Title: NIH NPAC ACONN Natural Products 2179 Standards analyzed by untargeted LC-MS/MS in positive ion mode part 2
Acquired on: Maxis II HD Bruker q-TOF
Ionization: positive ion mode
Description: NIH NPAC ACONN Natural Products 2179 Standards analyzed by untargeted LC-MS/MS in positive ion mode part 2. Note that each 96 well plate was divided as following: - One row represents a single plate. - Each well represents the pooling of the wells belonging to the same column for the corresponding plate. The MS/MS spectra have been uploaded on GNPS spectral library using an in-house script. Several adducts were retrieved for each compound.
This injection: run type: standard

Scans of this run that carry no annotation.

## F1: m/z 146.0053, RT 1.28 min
peaks = [(95.0087, 999), (104.0146, 686), (134.9154, 465), (96.0003, 308), (86.0037, 303), (108.0138, 289), (77.9873, 275), (105.0087, 245), (136.9183, 237), (116.9067, 219), (126.9681, 214), (117.9978, 140), (86.9600, 137), (70.9568, 132), (119.9137, 132), (115.9738, 122), (124.9942, 118), (119.9328, 113), (90.9451, 110), (135.9200, 109), (116.9788, 103), (137.9187, 101), (83.9300, 96), (118.9060, 90), (102.9535, 88), (116.0016, 61), (138.9337, 48)]

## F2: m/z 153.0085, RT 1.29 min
peaks = [(97.0080, 999), (78.9955, 359), (101.0131, 247), (108.9942, 176), (104.9952, 170), (150.9652, 138), (141.9881, 134), (139.0007, 132), (110.0183, 128), (118.0164, 122), (88.9952, 98), (132.0118, 83), (120.9891, 81), (141.0164, 78), (123.0082, 70), (140.9810, 65), (79.0193, 57), (120.9428, 38), (132.9586, 37), (99.0117, 36), (116.9099, 32), (124.9861, 31), (100.9421, 29), (100.0057, 25), (106.9677, 25), (96.9763, 24), (107.9097, 24), (90.9783, 23), (122.9714, 22)]

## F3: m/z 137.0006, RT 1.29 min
peaks = [(86.9932, 999), (95.0091, 895), (104.0143, 731), (86.0018, 701), (95.9989, 561), (77.9877, 410), (87.9984, 245), (76.9972, 219), (125.0093, 179), (78.0138, 145), (116.9937, 108), (120.0023, 103), (74.9725, 86), (96.9749, 78), (85.8777, 77), (106.9967, 76), (78.9839, 73), (83.0012, 72), (97.0035, 70), (120.9546, 69), (95.9279, 67), (75.9663, 65), (108.9586, 62), (86.0728, 61), (118.9456, 61), (122.9699, 59), (91.9831, 58), (105.0454, 55), (98.0744, 48), (79.9607, 47), (78.9136, 45)]

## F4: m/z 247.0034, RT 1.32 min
peaks = [(159.0057, 999), (187.0006, 490), (143.0106, 477), (186.9288, 336), (171.9041, 308), (125.0010, 288), (168.9896, 269), (140.9958, 222), (143.9809, 169), (90.9045, 152), (168.9157, 138), (153.8951, 125), (189.9172, 93), (108.9128, 92), (125.9733, 88), (157.0073, 56), (91.0543, 47), (144.9342, 43), (158.9670, 31), (156.9830, 31), (103.9810, 29), (144.0190, 27), (138.9989, 26), (77.9445, 26), (123.0071, 25), (93.9840, 24), (92.9003, 23), (142.9705, 22), (188.0090, 22), (154.0732, 21), (135.8840, 21), (144.9824, 21), (166.9961, 20)]

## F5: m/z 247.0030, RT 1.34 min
peaks = [(159.0049, 999), (187.0010, 901), (143.0118, 732), (186.9287, 523), (143.9814, 399), (124.9999, 352), (168.9905, 272), (153.8932, 221), (168.9161, 203), (171.9042, 197), (125.9724, 192), (90.9035, 185), (140.9935, 176), (189.9144, 136), (108.9184, 109), (204.9366, 82), (171.9707, 73), (98.9982, 61), (143.9441, 57), (187.9986, 46), (184.8679, 44), (109.9793, 43), (83.0052, 41), (77.8820, 39), (177.9999, 38), (144.8638, 38), (170.9981, 37), (204.9817, 36), (118.9073, 34), (88.9380, 33), (155.8911, 33), (108.8969, 33), (181.0068, 32), (169.9814, 32), (111.9916, 29), (158.9477, 28)]

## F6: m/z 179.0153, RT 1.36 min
peaks = [(101.0027, 999), (140.0108, 728), (159.0049, 637), (142.9753, 224), (97.0059, 179), (134.9570, 146), (143.9848, 105), (91.0505, 101), (174.9816, 98), (119.0157, 95), (152.9657, 82), (124.9879, 73), (110.0055, 66), (125.9763, 62), (161.9934, 61), (138.9584, 58), (148.9999, 56), (140.9989, 51), (72.9364, 50), (156.9720, 50), (76.9985, 46), (122.9659, 45), (133.0796, 44), (156.9946, 40), (79.0188, 39), (99.0015, 39), (119.9333, 38), (176.9840, 38), (119.9999, 38), (82.1022, 37), (115.0063, 36), (144.9694, 36), (163.8814, 35), (149.9863, 34), (122.9835, 33), (88.9901, 32)]

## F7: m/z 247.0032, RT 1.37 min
peaks = [(159.0060, 999), (187.0011, 876), (186.9283, 660), (143.0116, 454), (143.9819, 356), (171.9020, 311), (168.9895, 301), (168.9166, 240), (124.9997, 216), (153.8937, 199), (189.9167, 190), (90.8995, 187), (140.9962, 162), (108.9132, 104), (157.0107, 92), (171.9787, 83), (109.9743, 75), (80.9913, 71), (204.9377, 53), (152.9645, 51), (185.0042, 48), (228.9281, 47), (126.9231, 46), (169.9906, 45), (153.9676, 45), (161.9921, 44), (167.0018, 41), (91.9687, 36), (162.9500, 33), (152.8852, 32), (79.0178, 31), (105.8846, 30), (126.9968, 29), (127.9739, 29), (215.0015, 29), (78.9961, 27)]

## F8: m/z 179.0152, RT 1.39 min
peaks = [(101.0027, 999), (159.0064, 759), (142.9748, 365), (140.0106, 300), (97.0075, 145), (79.0189, 99), (143.9795, 96), (134.9557, 85), (174.9901, 74), (156.9794, 69), (124.9637, 68), (119.0132, 60), (72.9350, 58), (99.0061, 53), (78.9936, 52), (118.9967, 52), (106.0107, 46), (110.0045, 45), (140.9836, 42), (133.0020, 41), (110.9849, 41), (82.9828, 40), (87.0014, 40), (107.0373, 39), (80.0220, 39), (160.9883, 38), (118.0027, 34), (160.0115, 33), (144.9710, 30), (154.0158, 29), (141.0094, 29), (80.9931, 28), (87.9938, 28), (119.9364, 27), (150.9478, 25), (128.0073, 24)]

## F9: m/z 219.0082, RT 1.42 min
peaks = [(159.0068, 999), (143.9840, 220), (125.9723, 114), (140.9937, 114), (134.9564, 84), (99.0036, 79), (97.0112, 72), (145.9691, 52), (142.9735, 52), (205.9967, 50), (141.9843, 48), (122.9842, 44), (158.9456, 42), (90.9817, 37), (120.0121, 37), (168.9605, 37), (131.0764, 33), (157.0156, 30), (138.9981, 28), (169.9352, 26), (196.9572, 25), (160.9783, 24), (183.9479, 24), (108.9925, 24), (105.9655, 21)]

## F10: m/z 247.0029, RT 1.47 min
peaks = [(159.0060, 999), (187.0029, 606), (186.9269, 326), (143.9831, 313), (171.9021, 270), (143.0096, 262), (168.9938, 215), (168.9154, 155), (153.8923, 136), (140.9963, 121), (97.0049, 105), (125.0014, 94), (189.9145, 81), (90.9027, 80), (160.0111, 72), (158.9786, 71), (166.9972, 60), (186.8769, 50), (127.9809, 49), (153.9669, 40), (125.9730, 39), (192.9625, 38), (121.0716, 35), (141.9937, 33), (160.9834, 31), (204.9632, 29), (108.9102, 27), (109.9668, 26), (116.9691, 26), (204.9366, 25), (171.9805, 25), (117.0137, 23), (150.9503, 23), (123.0035, 23), (118.9810, 22), (178.0747, 22)]

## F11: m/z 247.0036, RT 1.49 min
peaks = [(159.0069, 999), (187.0032, 663), (143.0132, 455), (186.9288, 342), (168.9911, 332), (171.9035, 289), (143.9816, 285), (140.9968, 278), (125.0007, 138), (153.8954, 124), (189.9112, 97), (168.9156, 91), (97.0078, 81), (185.0096, 77), (125.9689, 72), (141.9882, 60), (90.9053, 49), (144.9349, 45), (160.0052, 43), (79.0014, 41), (80.9946, 40), (95.0089, 40), (176.9720, 40), (153.9337, 38), (158.9124, 36), (191.9108, 34), (116.9654, 33), (108.9113, 32), (145.9876, 31), (88.9867, 29), (90.8827, 28), (177.0179, 27), (127.9912, 27), (139.0042, 26), (115.0170, 24), (87.8944, 24)]

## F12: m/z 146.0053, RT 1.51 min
peaks = [(95.0088, 999), (86.0030, 226), (90.9468, 212), (134.9176, 192), (118.9184, 132), (86.9958, 114), (104.0160, 105), (71.9301, 94), (108.9543, 92), (107.9902, 89), (70.9567, 84), (102.9478, 82), (91.9472, 72), (108.9289, 65), (116.0068, 62), (116.9768, 60), (124.9281, 52), (100.9432, 50), (116.9072, 50), (73.9417, 49), (136.9156, 48), (109.9567, 42), (77.9856, 30), (96.0014, 27)]

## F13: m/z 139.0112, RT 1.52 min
peaks = [(97.0076, 999), (78.9957, 252), (122.9670, 101), (109.0105, 55), (97.9933, 51), (76.9643, 50), (117.0138, 50), (116.0026, 48), (101.9903, 47), (88.9875, 46), (91.9862, 45), (108.9866, 39), (86.0012, 35), (72.0042, 32), (96.0052, 28), (88.9506, 28), (104.0103, 25), (135.9344, 25), (125.9478, 24), (106.0072, 21), (104.9640, 21)]

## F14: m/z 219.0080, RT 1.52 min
peaks = [(159.0065, 999), (143.9837, 250), (219.0104, 173), (140.9945, 141), (134.9592, 91), (99.0038, 86), (200.9972, 70), (174.0362, 61), (176.9743, 58), (143.9308, 56), (88.9911, 55), (120.9382, 42), (125.9741, 31), (122.9208, 30), (144.9869, 30), (118.9280, 30), (184.9282, 30), (120.9906, 28), (168.9503, 26), (145.9611, 24), (158.9561, 23), (107.9600, 23), (134.0125, 23), (97.0050, 21), (157.9817, 21)]

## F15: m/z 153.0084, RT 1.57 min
peaks = [(97.0071, 999), (141.0151, 415), (140.9791, 305), (101.0149, 300), (141.9867, 288), (78.9966, 284), (123.0099, 208), (109.0099, 177), (110.0170, 171), (90.9785, 153), (138.9995, 140), (124.9831, 122), (108.9905, 112), (79.0157, 105), (78.9816, 96), (132.0139, 77), (122.9694, 75), (118.0163, 70), (104.9948, 69), (127.9701, 63), (106.9718, 57), (134.0284, 56), (134.9142, 51), (125.0079, 48), (76.9618, 46), (131.9460, 41), (100.9965, 39), (122.0034, 38), (143.9629, 30), (144.0573, 30), (115.0202, 28), (126.9983, 28), (138.9503, 27), (88.9861, 26), (105.9947, 25), (118.9511, 22)]

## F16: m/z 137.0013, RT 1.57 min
peaks = [(95.0091, 999), (104.0139, 824), (95.9975, 655), (86.9919, 630), (77.9851, 320), (86.0029, 255), (97.0035, 190), (108.0126, 169), (99.0078, 160), (78.9906, 146), (108.9879, 94), (92.0620, 82), (116.9967, 76), (122.9685, 73), (120.9448, 71), (87.0467, 63), (116.0030, 60), (87.9496, 54), (96.9262, 53), (85.9706, 49), (76.9985, 47), (118.9482, 43), (87.9262, 37), (103.1051, 36), (94.8593, 29)]

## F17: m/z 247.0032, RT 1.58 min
peaks = [(159.0062, 999), (187.0012, 774), (186.9291, 542), (143.9846, 432), (125.0013, 346), (143.0116, 340), (168.9899, 260), (140.9957, 250), (171.9041, 242), (153.8900, 194), (168.9148, 193), (189.9139, 104), (90.9032, 94), (186.9049, 73), (99.0033, 64), (108.9121, 52), (166.9967, 50), (171.9774, 47), (123.0062, 38), (137.9323, 36), (125.9767, 34), (126.9227, 33), (135.9277, 32), (231.0176, 32), (90.8853, 31), (185.0079, 31), (144.0101, 28), (184.9459, 26), (112.0038, 25), (135.8891, 25), (128.9168, 23), (155.8929, 23), (151.8981, 23), (103.0544, 22), (188.0970, 22), (118.9897, 21)]

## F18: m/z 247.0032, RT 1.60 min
peaks = [(159.0059, 999), (186.9278, 683), (143.0110, 656), (187.0009, 589), (143.9831, 452), (168.9903, 411), (168.9205, 326), (125.0006, 322), (171.9050, 318), (153.8944, 246), (90.9023, 140), (189.9134, 127), (140.9988, 95), (168.9637, 91), (177.0168, 62), (171.9818, 58), (167.9285, 52), (156.9650, 52), (157.0097, 52), (187.9196, 46), (90.8602, 43), (153.9684, 41), (173.9015, 40), (140.9811, 39), (142.0823, 34), (161.0058, 31), (130.0476, 30), (98.9985, 30), (109.9754, 28), (120.0218, 28), (197.9452, 27), (183.1204, 27), (146.9425, 26), (170.9718, 26), (204.9407, 25), (126.9227, 25)]

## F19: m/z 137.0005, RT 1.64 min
peaks = [(95.0086, 999), (104.0132, 765), (95.9982, 732), (86.9928, 564), (77.9873, 300), (86.0030, 280), (102.9514, 150), (116.0038, 143), (87.9965, 120), (97.0033, 109), (98.0039, 66), (108.0095, 61), (94.9868, 57), (112.9204, 52), (116.1505, 48), (98.9162, 44), (87.0313, 40), (108.9573, 39), (87.9196, 32), (82.8970, 30), (116.9921, 23)]

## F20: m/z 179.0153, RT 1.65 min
peaks = [(140.0108, 999), (159.0049, 857), (142.9762, 657), (101.0043, 508), (110.0080, 246), (174.9859, 243), (91.0539, 230), (97.0044, 179), (134.9538, 165), (143.9804, 138), (92.0582, 126), (119.0126, 120), (72.9373, 118), (124.9625, 104), (156.9745, 97), (128.0038, 79), (140.9957, 74), (152.9617, 58), (157.0163, 57), (122.9761, 49), (145.9827, 45), (99.0017, 45), (117.0026, 45), (155.0729, 45), (153.9657, 42), (86.0044, 41), (95.9596, 41), (88.9949, 40), (111.1102, 40), (148.0015, 40), (121.0631, 39), (138.9502, 37), (120.0507, 36), (138.9305, 35), (122.9526, 34), (92.9908, 34)]

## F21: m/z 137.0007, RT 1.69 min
peaks = [(95.9988, 999), (95.0092, 551), (86.9912, 274), (104.0108, 188), (77.9871, 188), (116.0061, 163), (97.0032, 147), (86.0007, 105), (86.8904, 57), (95.0576, 50), (87.9947, 48), (91.0282, 48), (87.9304, 47), (118.9008, 47), (120.0059, 46), (70.9745, 36), (88.9257, 34), (120.9618, 34), (108.0110, 33), (116.9082, 31), (104.0400, 28), (102.9542, 28), (108.9611, 27), (89.9146, 26), (88.0640, 21)]

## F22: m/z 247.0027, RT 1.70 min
peaks = [(159.0071, 999), (187.0028, 568), (168.9910, 375), (153.8932, 302), (171.9065, 276), (143.0105, 269), (186.9272, 251), (168.9158, 247), (140.9962, 235), (143.9823, 198), (189.9133, 103), (125.0010, 102), (171.9801, 72), (167.0107, 60), (124.0873, 54), (204.9394, 49), (157.0124, 39), (126.0036, 38), (135.9307, 37), (108.9111, 37), (125.9713, 37), (228.0422, 35), (161.0106, 31), (88.9919, 30), (99.0095, 29), (138.9998, 28), (184.9778, 25), (190.9160, 25), (144.9322, 23), (124.9613, 22), (186.8877, 22), (123.9855, 21), (172.8981, 21), (169.9049, 21), (146.0928, 21), (169.9861, 20)]

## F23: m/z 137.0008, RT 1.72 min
peaks = [(95.9995, 999), (86.9928, 930), (95.0085, 919), (104.0129, 676), (77.9864, 466), (86.0020, 430), (97.0048, 377), (76.9984, 175), (102.9531, 157), (116.0044, 151), (107.0002, 105), (87.9960, 81), (125.0112, 74), (103.9545, 64), (78.9975, 62), (95.0967, 58), (71.0065, 56), (118.9929, 53), (107.9920, 52), (104.0774, 51), (101.9876, 46), (85.9809, 45), (99.0038, 45), (100.0006, 40), (117.9988, 39), (107.9464, 38), (74.0122, 36), (78.0139, 34), (81.0573, 30), (90.9628, 28), (89.1204, 24), (104.9000, 24), (103.9245, 23), (100.9346, 20)]

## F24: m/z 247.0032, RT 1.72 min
peaks = [(159.0075, 999), (187.0002, 629), (143.0124, 514), (186.9277, 443), (124.9994, 380), (171.9051, 337), (153.8929, 329), (168.9167, 233), (143.9830, 227), (168.9903, 205), (90.9011, 201), (140.9938, 194), (189.9149, 187), (108.9127, 82), (97.0086, 64), (139.0043, 61), (126.9252, 57), (199.0487, 56), (115.0143, 55), (157.0107, 55), (188.9315, 54), (125.9737, 51), (109.9784, 44), (124.0852, 41), (124.9582, 41), (171.9670, 37), (78.9964, 34), (141.9838, 30), (87.9067, 29), (173.8979, 29), (144.0164, 29), (190.9483, 29), (123.0061, 28), (127.9684, 27), (126.9969, 26), (161.0104, 26)]

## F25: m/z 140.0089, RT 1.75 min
peaks = [(97.0072, 999), (80.9907, 343), (99.0022, 284), (78.9968, 209), (79.0206, 111), (96.0014, 89), (125.9806, 87), (117.0125, 81), (104.9969, 81), (100.0014, 80), (97.9939, 76), (80.9755, 64), (122.9687, 63), (124.0184, 61), (72.9359, 60), (88.9881, 54), (125.9549, 54), (108.9864, 49), (106.9525, 44), (124.9625, 42), (127.9524, 29), (120.9577, 28)]

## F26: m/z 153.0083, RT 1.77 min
peaks = [(97.0067, 999), (140.9799, 352), (141.0147, 267), (101.0133, 247), (78.9963, 217), (108.9884, 116), (104.9961, 102), (142.9991, 84), (74.9289, 80), (124.9840, 80), (105.9950, 79), (118.0162, 79), (138.9660, 74), (139.0011, 68), (79.0220, 68), (127.0002, 61), (109.0120, 61), (118.9868, 55), (88.9928, 55), (107.0004, 50), (100.0044, 46), (90.9791, 44), (100.9435, 42), (119.0183, 42), (109.0517, 41), (119.1418, 39), (140.9514, 38), (95.0529, 38), (120.0176, 37), (114.1172, 36), (122.9947, 36), (101.1261, 35), (117.9132, 34), (122.9377, 33), (90.9957, 32), (125.9905, 29)]

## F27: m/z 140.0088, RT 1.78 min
peaks = [(97.0062, 999), (78.9966, 251), (99.0012, 244), (124.9627, 230), (120.9869, 208), (80.9911, 146), (125.0023, 143), (121.1133, 138), (117.0125, 130), (101.9923, 119), (110.0084, 103), (104.9569, 93), (122.0185, 86), (88.9931, 81), (127.9502, 78), (126.9585, 74), (122.9689, 73), (121.9874, 71), (92.9733, 65), (95.9605, 62), (80.9759, 59), (125.9702, 53), (135.0254, 43)]

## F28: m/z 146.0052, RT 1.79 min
peaks = [(95.0086, 999), (134.9201, 539), (104.0123, 534), (86.0021, 378), (86.9908, 332), (108.9567, 322), (90.9468, 284), (95.9985, 242), (71.9269, 227), (76.9968, 175), (118.9065, 167), (95.0814, 146), (118.9257, 144), (98.9915, 122), (117.9388, 117), (117.9096, 109), (86.9712, 99), (108.0107, 95), (97.0032, 89), (70.9565, 87), (125.9611, 83), (73.9371, 77), (134.9011, 76), (72.9350, 76), (90.9641, 74), (115.9757, 68), (86.9504, 62), (116.9035, 54), (91.9492, 54), (121.9292, 43), (95.1115, 35), (86.0232, 31), (118.9673, 29)]

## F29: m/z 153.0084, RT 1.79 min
peaks = [(97.0076, 999), (140.9787, 581), (78.9974, 536), (141.0151, 242), (123.0077, 230), (101.0143, 191), (104.9924, 190), (141.9866, 130), (108.9900, 115), (109.0111, 98), (92.0081, 82), (110.0168, 79), (142.9933, 67), (79.0186, 64), (88.9902, 62), (122.9733, 61), (90.9819, 60), (138.9999, 50), (109.9622, 49), (143.9657, 48), (126.9996, 47), (80.0048, 44), (123.9774, 43), (124.9827, 35), (107.9806, 34), (116.9246, 32), (132.0113, 31), (125.9589, 29), (137.9241, 28), (150.9571, 27), (104.9707, 22), (138.9466, 21), (141.1050, 20)]

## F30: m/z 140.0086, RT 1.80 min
peaks = [(97.0055, 999), (78.9959, 539), (99.0016, 429), (88.9931, 316), (101.9915, 277), (109.0122, 243), (125.9695, 189), (124.9611, 152), (110.0111, 148), (117.0027, 146), (90.0138, 132), (121.9975, 125), (80.9841, 121), (76.9676, 109), (106.9542, 102), (125.0391, 51)]

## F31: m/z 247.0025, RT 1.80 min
peaks = [(159.0071, 999), (187.0008, 554), (171.9046, 517), (186.9260, 485), (143.0112, 447), (168.9904, 362), (143.9823, 329), (153.8941, 298), (140.9948, 242), (125.0024, 212), (168.9171, 153), (90.9032, 114), (108.9135, 101), (204.9373, 74), (160.0077, 56), (139.9821, 43), (172.9042, 42), (157.0033, 38), (97.0068, 36), (171.9862, 34), (169.9152, 34), (142.9774, 34), (126.9250, 31), (126.0075, 30), (142.0040, 27), (118.9091, 24), (158.9618, 23), (203.9390, 23), (158.9318, 23), (177.0169, 22), (182.9869, 22), (139.0023, 22), (124.0000, 22), (135.9253, 21), (166.0297, 21), (166.9965, 21)]

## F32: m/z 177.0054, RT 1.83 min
peaks = [(95.0088, 999), (104.0131, 561), (86.0027, 352), (96.0050, 266), (116.0051, 259), (105.0116, 179), (117.0033, 134), (86.9960, 129), (97.0027, 87), (125.0106, 79), (147.0062, 64), (108.9947, 58), (76.9972, 56), (106.9994, 53), (146.0089, 53), (91.0551, 52), (107.9964, 49), (117.9990, 47), (174.9833, 42), (126.0090, 42), (109.9822, 40), (87.9959, 39), (77.9855, 31), (78.9914, 26), (72.9898, 26), (99.0031, 25), (158.9881, 25), (138.0000, 25), (138.9726, 24), (99.9882, 23), (94.9846, 23), (118.9946, 21), (101.9181, 21), (97.9986, 21)]

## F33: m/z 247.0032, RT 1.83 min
peaks = [(159.0074, 999), (186.9273, 575), (186.9984, 512), (171.9024, 449), (143.0109, 419), (143.9814, 358), (168.9170, 318), (90.9041, 233), (189.9158, 232), (125.0014, 216), (153.8948, 176), (140.9962, 165), (168.9905, 146), (157.0127, 100), (97.0049, 64), (108.9130, 61), (126.9234, 59), (125.9742, 53), (171.9735, 51), (172.9467, 36), (144.9813, 35), (109.9717, 32), (106.9931, 31), (123.0076, 30), (87.8946, 28), (161.9921, 28), (105.0332, 27), (160.0079, 26), (189.8782, 26), (145.9223, 25), (236.9786, 25), (160.9883, 25), (131.9586, 24), (181.0150, 23), (127.9872, 23), (95.0855, 21)]

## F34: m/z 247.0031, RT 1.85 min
peaks = [(159.0069, 999), (186.9277, 497), (187.0023, 425), (143.0109, 364), (171.9043, 312), (143.9855, 252), (168.9150, 241), (140.9968, 191), (153.8933, 156), (125.0006, 139), (168.9892, 130), (158.9805, 64), (90.9013, 63), (189.9106, 55), (99.0040, 46), (109.9669, 45), (157.0107, 43), (170.8989, 43), (185.0069, 42), (204.9431, 41), (161.9919, 38), (141.0189, 37), (127.9942, 35), (166.9957, 34), (172.9077, 33), (87.9045, 32), (177.0173, 32), (125.9711, 31), (143.9361, 30), (189.0424, 27), (123.9954, 26), (124.0288, 26), (78.9970, 25), (163.0191, 25), (156.9193, 25), (180.9371, 22)]

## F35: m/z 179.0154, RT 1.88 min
peaks = [(159.0061, 999), (140.0105, 415), (142.9744, 364), (97.0065, 145), (101.0032, 133), (134.9583, 105), (174.9881, 94), (88.9990, 84), (119.0126, 70), (91.0542, 64), (124.9630, 64), (79.0259, 62), (158.9814, 49), (119.9980, 45), (99.0004, 44), (118.9888, 41), (126.9600, 39), (98.0254, 38), (131.9960, 37), (120.0542, 36), (138.9602, 34), (144.9723, 34), (143.0052, 33), (132.1440, 32), (157.0160, 32), (160.9919, 28), (106.0108, 28), (143.9816, 28), (95.9927, 26), (133.9172, 26), (87.9323, 26), (132.9999, 23), (86.0037, 22), (89.9962, 22), (145.0488, 22), (81.0159, 22)]

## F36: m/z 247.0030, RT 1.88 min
peaks = [(159.0060, 999), (143.0118, 495), (187.0018, 486), (186.9264, 472), (168.9182, 301), (153.8929, 289), (168.9916, 250), (171.9038, 248), (140.9948, 235), (143.9814, 215), (125.0019, 122), (90.9032, 83), (97.0060, 74), (189.9163, 71), (166.9940, 57), (116.9665, 51), (142.9791, 48), (109.9745, 48), (157.0104, 48), (98.9981, 42), (158.9675, 42), (161.0281, 40), (204.9370, 36), (108.9144, 35), (171.9778, 34), (177.0160, 33), (129.0690, 32), (125.9711, 31), (117.9160, 31), (188.9240, 30), (104.9969, 29), (155.0394, 29), (98.9763, 28), (174.0431, 27), (105.0342, 26), (150.9759, 24)]

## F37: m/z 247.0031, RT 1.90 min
peaks = [(159.0067, 999), (187.0006, 625), (186.9276, 574), (171.9048, 517), (143.9833, 514), (168.9165, 404), (153.8942, 395), (125.0014, 380), (143.0125, 345), (168.9909, 294), (156.0820, 294), (140.9963, 289), (129.0695, 221), (90.9058, 129), (189.9128, 124), (144.0802, 106), (108.9136, 91), (204.9397, 82), (144.9352, 79), (200.0698, 76), (185.0088, 74), (125.9742, 73), (130.0631, 57), (154.0642, 56), (157.0078, 52), (128.9247, 48), (143.0755, 39), (155.0589, 39), (88.9478, 39), (183.0902, 39), (124.9670, 38), (143.9326, 36), (206.1181, 36), (142.9757, 33), (144.0124, 33), (171.9711, 33)]

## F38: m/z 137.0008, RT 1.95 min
peaks = [(95.0093, 999), (95.9977, 937), (104.0122, 717), (86.9925, 683), (116.0063, 242), (86.0019, 223), (97.0073, 95), (78.9939, 81), (104.9994, 70), (74.0048, 53), (77.9151, 53), (88.0032, 51), (116.9918, 47), (70.9672, 44), (91.9733, 42), (120.0283, 40), (95.9736, 40), (108.0080, 39), (129.0044, 38), (118.9443, 37), (87.9320, 35), (113.0181, 35), (104.9564, 28), (99.0059, 28), (109.0034, 24), (77.9743, 21)]

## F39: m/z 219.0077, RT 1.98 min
peaks = [(159.0070, 999), (143.9840, 284), (140.9956, 196), (158.9532, 175), (143.9274, 125), (127.9688, 88), (219.0093, 73), (99.0011, 70), (131.9599, 60), (79.0199, 45), (140.9777, 43), (107.9490, 37), (137.0543, 36), (97.0053, 36), (78.9979, 35), (122.9840, 34), (178.9441, 31), (157.0133, 31), (91.9794, 31), (125.0226, 31), (160.0047, 30), (125.9687, 29), (145.9696, 28), (150.9516, 28), (131.0484, 28), (160.9965, 28), (186.9398, 27), (176.9863, 27), (145.0385, 27), (119.9319, 26), (120.9911, 25), (116.9645, 24), (136.9519, 24), (201.0055, 22)]

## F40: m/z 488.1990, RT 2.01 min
peaks = [(328.1663, 999), (95.0603, 902), (272.1033, 740), (444.2127, 568), (374.1723, 539), (234.1110, 535), (216.1008, 347), (235.0963, 301), (329.1657, 282), (189.0911, 279), (356.1598, 260), (237.1006, 235), (331.1551, 231), (236.0995, 196), (207.1006, 190), (174.0663, 185), (488.2016, 157), (332.1569, 150), (151.0736, 142), (262.1086, 130), (273.1064, 112), (165.0891, 102), (375.1740, 94), (357.1647, 92), (165.0544, 91), (177.0891, 86), (232.0990, 80), (445.2163, 80), (171.0786, 80), (218.0800, 80), (280.1141, 77), (219.0923, 71), (186.0562, 70), (274.1122, 70), (83.0131, 66), (246.1167, 66)]
